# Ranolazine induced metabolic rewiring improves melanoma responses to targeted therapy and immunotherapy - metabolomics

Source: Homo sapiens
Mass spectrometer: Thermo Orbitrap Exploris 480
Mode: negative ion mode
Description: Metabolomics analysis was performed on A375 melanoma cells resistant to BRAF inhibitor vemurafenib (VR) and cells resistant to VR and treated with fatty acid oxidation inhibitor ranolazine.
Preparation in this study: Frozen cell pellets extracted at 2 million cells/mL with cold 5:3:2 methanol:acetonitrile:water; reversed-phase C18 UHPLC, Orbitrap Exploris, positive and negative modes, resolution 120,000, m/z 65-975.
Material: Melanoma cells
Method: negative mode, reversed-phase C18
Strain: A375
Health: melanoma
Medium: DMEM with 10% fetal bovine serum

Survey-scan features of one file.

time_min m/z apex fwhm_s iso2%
0.69 458.100 1.6e6 1 -
0.69 594.975 1.6e6 4 31
0.69 540.103 1.0e6 1 -
0.69 676.978 9.5e5 4 28
0.69 446.964 8.3e5 5 -
0.70 112.986 4.7e6 4 -
0.70 276.992 3.2e6 8 -
0.70 608.991 1.6e6 3 36
0.70 239.077 1.2e6 5 -
0.70 344.979 8.2e5 6 -
0.70 141.017 7.6e7 3 -
0.70 128.005 8.8e5 10 -
0.70 305.023 2.7e7 6 1
0.70 387.026 2.5e7 6 2
0.70 373.010 1.3e7 6 2
0.70 291.007 1.3e7 8 2
0.70 223.020 1.2e7 2 -
0.70 551.032 1.2e7 5 3
0.70 633.035 6.9e6 3 5
0.70 605.004 2.1e6 4 -
0.70 649.010 1.5e6 4 11
0.70 552.991 1.4e6 4 -
0.70 181.072 1.2e6 3 -
0.70 690.994 1.1e6 2 28
0.70 634.994 1.1e6 5 -
0.70 320.997 1.0e6 7 -
0.70 797.042 9.7e5 3 -
0.71 469.029 1.6e7 5 3
0.71 455.014 1.1e7 5 3
0.71 537.017 7.8e6 5 4
0.71 619.020 5.3e6 4 4
0.71 715.039 3.7e6 3 6
0.71 701.023 3.0e6 4 7
0.71 523.001 3.0e6 5 -
0.71 485.003 1.9e6 6 -
0.71 567.006 1.9e6 5 -
0.71 403.000 1.7e6 6 11
0.71 687.007 1.5e6 4 -
0.71 470.988 1.2e6 6 -
0.71 783.026 1.1e6 3 -
0.71 388.984 1.0e6 6 -
0.71 716.997 8.2e5 4 -
0.71 209.004 4.4e6 9 -
0.71 358.995 4.1e6 8 -
0.71 440.998 3.4e6 6 -
0.71 426.982 8.7e5 4 -
0.71 194.989 8.3e5 9 -
0.72 127.001 2.8e7 2 -
0.73 116.972 2.2e6 1 -
0.73 99.007 2.0e6 2 -
0.74 141.017 7.3e7 2 -
0.75 112.986 4.0e6 2 -
0.75 180.067 1.5e6 1 -
0.76 181.009 2.5e6 2 -
0.76 263.013 2.5e6 8 -
0.76 427.019 2.3e6 6 -
0.76 413.003 1.5e6 6 -
0.76 345.016 3.3e6 8 -
0.76 656.997 1.5e6 5 -
0.76 642.981 1.4e6 6 -
0.76 739.000 1.0e6 6 -
0.76 724.984 9.1e5 5 -
0.77 141.017 6.6e7 4 -
0.77 574.994 2.0e6 5 -
0.77 248.997 9.1e5 11 -
0.77 113.022 8.1e5 6 -
0.77 509.022 1.6e6 5 -
0.77 495.006 1.2e6 6 -
0.78 112.986 3.2e6 2 -
0.78 492.991 1.5e6 7 5
0.78 560.978 1.5e6 6 -
0.79 99.006 3.4e6 6 -
0.79 478.975 1.2e6 8 -
0.80 127.001 1.7e7 3 -
0.80 181.009 2.9e6 5 -
0.80 331.000 1.8e6 10 -
0.80 410.987 1.7e6 7 -
0.80 396.972 1.2e6 10 -
0.80 84.991 8.3e5 6 -
0.84 112.986 2.5e6 9 -
0.84 99.006 2.7e6 8 -
0.84 246.981 1.9e6 11 -
0.84 328.984 1.4e6 9 -
0.84 84.991 8.6e5 3 -
0.84 314.969 8.7e5 12 -
0.86 127.001 1.2e7 3 -
0.87 141.017 2.1e7 6 -
0.87 166.994 8.6e5 18 -
0.88 232.966 1.1e6 14 -
0.90 127.001 8.0e6 6 -
0.90 83.025 2.4e6 10 -
0.97 181.009 1.2e6 5 -
0.98 83.025 2.1e6 2 -
0.99 141.017 1.2e7 9 -
1.01 83.025 2.1e6 2 -
1.03 127.001 5.4e6 5 -
1.11 83.025 2.2e6 4 -
1.12 127.001 4.3e6 4 -
1.14 141.017 7.2e6 5 -
1.16 83.025 2.2e6 2 -
1.16 112.986 1.4e6 5 -
1.17 164.072 1.0e6 12 -
1.18 127.001 3.3e6 2 -
1.18 83.025 2.0e6 1 -
1.20 127.001 3.3e6 1 -
1.22 141.017 5.6e6 5 -
1.30 141.017 4.7e6 3 -
1.30 83.025 2.1e6 5 -
1.30 127.001 2.7e6 3 -
1.30 164.072 1.2e6 6 -
1.33 83.025 2.0e6 2 -
1.35 141.017 3.8e6 1 -
1.37 127.001 2.2e6 4 -
1.40 141.017 3.5e6 4 -
1.40 83.025 2.0e6 2 -
1.43 83.025 1.9e6 1 -
1.44 83.025 2.0e6 3 -
1.47 141.017 2.8e6 4 -
1.48 83.025 1.7e6 1 -
1.48 127.001 1.5e6 1 -
1.63 141.017 2.0e6 1 -
1.63 83.025 1.9e6 2 -
1.69 141.017 2.1e6 3 -
1.74 127.001 1.5e6 6 -
1.75 116.929 8.4e5 3 -
1.75 203.083 1.7e6 1 -
1.77 203.083 8.2e6 1 -
1.79 224.919 1.3e6 2 65
1.80 221.082 1.1e6 2 -
1.80 215.129 8.9e5 2 -
1.81 257.140 8.6e5 2 -
1.82 248.080 1.3e6 2 -
1.82 171.103 3.4e6 3 -
1.82 83.025 2.6e6 9 -
1.82 185.118 1.0e6 2 -
1.84 331.140 1.5e6 2 -
1.84 175.080 8.9e5 4 -
1.84 299.045 2.1e6 4 11
1.84 317.124 1.3e6 2 -
1.86 285.083 1.0e7 6 7
1.86 112.986 2.3e6 5 -
1.86 240.077 2.2e6 6 4
1.87 239.078 2.1e7 6 7
1.87 299.099 7.4e6 6 -
1.87 286.083 8.7e5 5 -
1.87 141.017 3.9e6 11 -
1.87 127.001 2.6e6 12 -
1.88 221.121 5.9e6 4 -
1.88 116.929 2.3e6 7 -
1.91 165.041 1.1e6 2 -
1.92 221.121 7.6e6 8 4
1.92 207.106 1.7e6 11 -
1.92 242.176 4.8e6 1 -
1.93 265.148 1.5e7 1 5
1.93 297.153 6.8e6 1 5
1.93 315.181 1.5e6 1 -
1.94 83.025 1.6e6 3 -
1.96 311.169 1.6e7 2 5
1.96 239.067 1.2e6 1 -
1.97 309.174 2.1e6 2 5
1.98 353.200 1.6e6 2 -
1.98 325.184 1.9e7 2 4
1.99 293.179 4.1e6 2 4
2.00 141.017 2.1e6 4 -
2.00 127.001 1.6e6 8 -
2.00 388.253 1.5e6 1 -
2.01 339.200 1.8e7 2 7
2.01 599.321 2.7e6 1 -
2.01 213.150 2.6e6 2 -
2.01 775.297 1.6e6 2 -
2.01 400.140 1.3e6 2 -
2.01 697.342 1.1e6 2 -
2.01 415.234 8.2e5 2 -
2.01 417.155 4.7e8 2 4
2.01 403.140 3.2e8 2 3
2.01 227.400 2.5e6 2 -
2.01 104.289 1.6e6 2 -
2.01 715.276 1.2e6 2 -
2.01 307.195 1.1e6 1 -
2.01 100.786 9.9e5 2 -
2.01 199.134 9.4e5 2 -
2.02 393.111 3.2e7 2 32
2.02 420.130 5.6e6 2 -
2.02 202.079 5.5e6 2 -
2.02 337.206 2.3e6 1 -
2.02 83.025 1.7e6 4 -
2.02 749.525 1.3e6 10 -
2.02 557.276 9.3e5 1 -
2.02 365.164 3.0e6 15 11
2.02 429.180 1.5e6 3 -
2.02 473.283 2.2e6 1 -
2.02 381.232 9.7e5 1 -
2.03 116.929 5.5e6 7 -
2.03 419.151 1.2e6 14 -
2.04 293.176 2.7e6 1 -
2.05 141.017 1.5e6 3 -
2.05 343.213 1.2e6 2 -
2.05 134.895 9.2e5 2 -
2.07 116.929 4.1e6 2 -
2.08 143.108 1.6e6 2 -
2.09 239.060 2.3e7 2 9
2.09 223.028 7.7e6 2 9
2.09 106.041 6.6e6 1 -
2.09 240.059 3.2e6 2 8
2.09 83.025 2.7e6 3 -
2.09 224.028 9.9e5 2 -
2.09 299.186 8.5e5 2 -
2.10 293.176 1.0e6 1 -
2.10 747.518 9.7e6 10 -
2.10 446.170 1.4e6 16 -
2.10 141.017 1.4e6 1 -
2.11 774.537 9.0e5 11 -
2.13 239.129 1.4e6 1 -
2.13 465.304 5.5e6 2 6
2.14 773.534 1.9e6 11 -
2.14 227.165 1.6e6 2 -
2.14 157.123 1.2e6 4 -
2.15 864.569 1.5e6 5 -
2.15 116.929 4.9e6 5 -
2.15 83.025 1.3e6 10 -
2.16 863.566 2.7e6 4 -
2.16 211.134 1.3e6 2 -
2.16 371.244 8.5e5 2 -
2.17 157.123 9.2e6 2 -
2.17 255.197 1.3e6 2 -
2.17 487.419 1.3e6 1 5
2.17 194.082 8.9e5 1 -
2.20 134.895 1.9e6 11 -
2.20 241.181 8.2e5 2 -
2.20 389.309 5.5e7 42 3
2.20 375.294 4.0e7 19 3
2.20 351.203 1.4e7 11 7
2.20 467.287 5.3e6 22 -
2.20 453.271 3.7e6 22 7
2.20 519.391 3.4e6 11 -
2.20 411.170 2.1e6 13 10
2.20 403.306 1.2e6 22 -
2.20 407.265 1.2e6 18 -
2.20 283.264 1.1e6 20 -
2.20 403.289 8.3e5 19 85
2.22 313.079 1.6e7 2 13
2.22 314.077 2.7e6 2 13
2.22 91.022 2.6e6 1 -
2.22 297.047 1.9e6 1 -
2.23 305.197 6.5e6 19 -
2.23 257.176 1.9e6 1 -
2.23 141.017 1.6e6 8 -
2.23 520.394 1.2e6 11 -
2.23 366.222 1.2e6 3 -
2.23 865.502 1.1e6 2 -
2.23 377.299 8.6e5 15 -
2.24 116.929 1.4e7 2 -
2.24 112.986 1.2e6 1 -
2.24 388.155 5.6e6 2 3
2.25 127.001 1.1e6 18 -
2.25 171.139 1.0e7 1 -
2.25 501.435 2.8e6 2 -
2.25 470.261 2.0e6 21 -
2.25 106.041 1.3e6 1 -
2.25 477.344 1.1e6 2 -
2.26 116.929 2.1e7 2 -
2.26 425.185 1.6e6 18 -
2.26 366.221 1.2e6 3 -
2.26 114.934 1.4e6 3 -
2.27 271.228 2.0e6 2 -
2.27 141.017 1.9e6 4 -
2.28 365.218 8.4e6 21 -
2.28 443.242 2.2e6 19 -
2.28 158.939 9.5e5 5 -
2.29 116.929 2.6e7 3 -
2.29 117.929 3.1e6 4 -
2.29 269.212 1.9e6 2 -
2.29 366.221 1.1e6 3 -
2.31 445.353 8.0e6 4 4
2.31 431.338 5.5e6 4 4
2.31 421.309 1.8e6 4 33
2.31 114.934 1.4e6 1 -
2.32 343.171 2.1e6 2 3
2.32 116.929 3.0e7 1 -
2.33 112.986 1.3e6 6 -
2.33 117.929 4.5e6 4 -
2.33 533.406 2.9e6 38 -
2.33 341.174 2.9e6 18 -
2.33 134.895 2.8e6 1 -
2.33 83.025 2.2e6 3 -
2.33 141.017 2.1e6 2 -
2.33 114.934 2.0e6 3 -
2.33 158.939 1.7e6 3 -
2.33 761.534 1.6e6 6 10
2.33 233.155 1.5e6 1 -
2.33 881.519 1.4e6 3 -
2.33 118.927 1.2e6 8 -
2.33 297.244 8.5e5 2 -
2.34 333.228 1.4e6 2 -
2.34 185.155 1.3e6 3 -
2.35 141.017 2.1e6 2 -
2.35 285.244 9.9e5 3 -
2.35 158.939 1.4e6 1 -
2.36 165.041 8.7e6 2 7
2.36 166.040 9.5e5 2 -
2.36 83.025 1.5e6 3 -
2.37 313.239 1.2e6 2 -
2.38 355.089 3.6e6 1 15
2.38 141.017 2.0e6 4 -
2.38 793.503 1.4e6 2 -
2.38 116.929 3.4e7 2 -
2.38 158.939 1.7e6 4 -
2.38 881.519 1.3e6 2 -
2.39 819.519 4.6e6 2 15
2.40 114.934 1.7e6 3 -
2.40 117.929 4.0e6 4 -
2.40 83.025 2.0e6 3 -
2.40 907.534 1.6e6 2 15
2.40 205.160 1.5e6 1 -
2.40 112.986 1.2e6 2 -
2.41 116.929 3.4e7 3 -
2.41 141.017 2.0e6 3 -
2.42 431.301 1.4e6 3 4
2.42 417.286 9.9e5 3 -
2.42 127.001 8.9e5 2 -
2.44 199.170 4.5e6 2 -
2.44 529.466 1.9e6 2 6
2.44 299.259 1.2e6 2 -
2.45 116.929 4.0e7 3 -
2.45 297.244 1.4e6 2 -
2.46 118.927 1.1e6 5 -
2.47 857.519 8.3e6 3 14
2.47 883.534 2.3e7 3 16
2.47 117.929 4.9e6 4 -
2.47 98.171 1.2e6 2 -
2.50 112.986 8.9e5 3 -
2.51 141.017 1.6e6 1 -
2.51 106.041 1.1e6 1 -
2.51 117.929 4.8e6 2 -
2.51 909.550 1.9e6 4 19
2.51 83.025 1.7e6 8 -
2.51 745.503 9.4e5 4 -
2.53 141.017 1.6e6 3 -
2.53 116.929 4.5e7 2 -
2.53 117.929 5.0e6 4 -
2.53 114.934 2.1e6 3 -
2.53 564.344 1.1e6 4 -
2.54 807.503 2.5e6 3 13
2.54 239.060 6.0e6 2 10
2.54 223.028 2.2e6 2 8
2.54 497.093 1.2e6 2 59
2.54 165.041 1.1e6 2 -
2.55 361.260 2.4e7 2 2
2.55 347.244 8.4e6 2 2
2.55 337.215 6.0e6 2 37
2.55 833.519 4.9e6 4 13
2.55 128.010 8.3e5 18 -
2.56 116.929 3.9e7 1 -
2.56 213.186 1.3e6 2 -
2.59 116.929 4.5e7 2 -
2.59 117.929 5.3e6 2 -
2.59 365.265 5.2e6 31 -
2.59 134.895 2.6e6 4 -
2.59 114.934 2.3e6 7 -
2.59 83.025 1.9e6 4 -
2.59 118.927 1.2e6 3 -
2.59 141.017 1.8e6 1 -
2.60 141.017 1.9e6 6 -
2.61 83.025 1.4e6 2 -
2.61 118.927 1.3e6 5 -
2.62 116.929 4.1e7 2 -
2.62 117.929 4.7e6 1 -
2.63 429.108 2.2e6 2 16
2.64 871.534 1.3e6 4 -
2.64 127.001 8.1e5 12 -
2.65 117.929 5.1e6 9 -
2.65 127.001 8.9e5 10 -
2.67 859.534 2.5e6 9 -
2.67 536.381 1.1e6 35 -
2.67 534.409 9.3e5 37 -
2.67 83.025 1.2e6 1 -
2.68 114.934 1.9e6 2 -
2.69 83.025 1.4e6 2 -
2.69 361.260 1.2e6 2 -
2.70 116.929 4.1e7 4 -
2.70 509.362 2.6e6 23 -
2.70 114.934 2.1e6 5 -
2.70 367.262 1.9e6 31 -
2.70 429.108 1.9e6 2 19
2.70 511.358 9.3e5 23 -
2.70 227.202 1.6e7 2 1
2.70 557.497 5.3e6 2 6
2.70 158.939 2.5e6 19 -
2.71 909.550 3.4e6 4 -
2.73 116.929 3.9e7 2 -
2.73 83.025 1.2e6 2 -
2.74 134.895 2.0e6 2 -
2.75 417.322 2.5e6 22 -
2.75 847.534 1.2e6 6 18
2.75 393.278 1.1e6 18 -
2.75 141.017 1.6e6 2 -
2.77 83.025 1.1e6 2 -
2.77 253.217 1.8e6 4 -
2.77 141.017 1.7e6 3 -
2.79 116.929 3.6e7 2 -
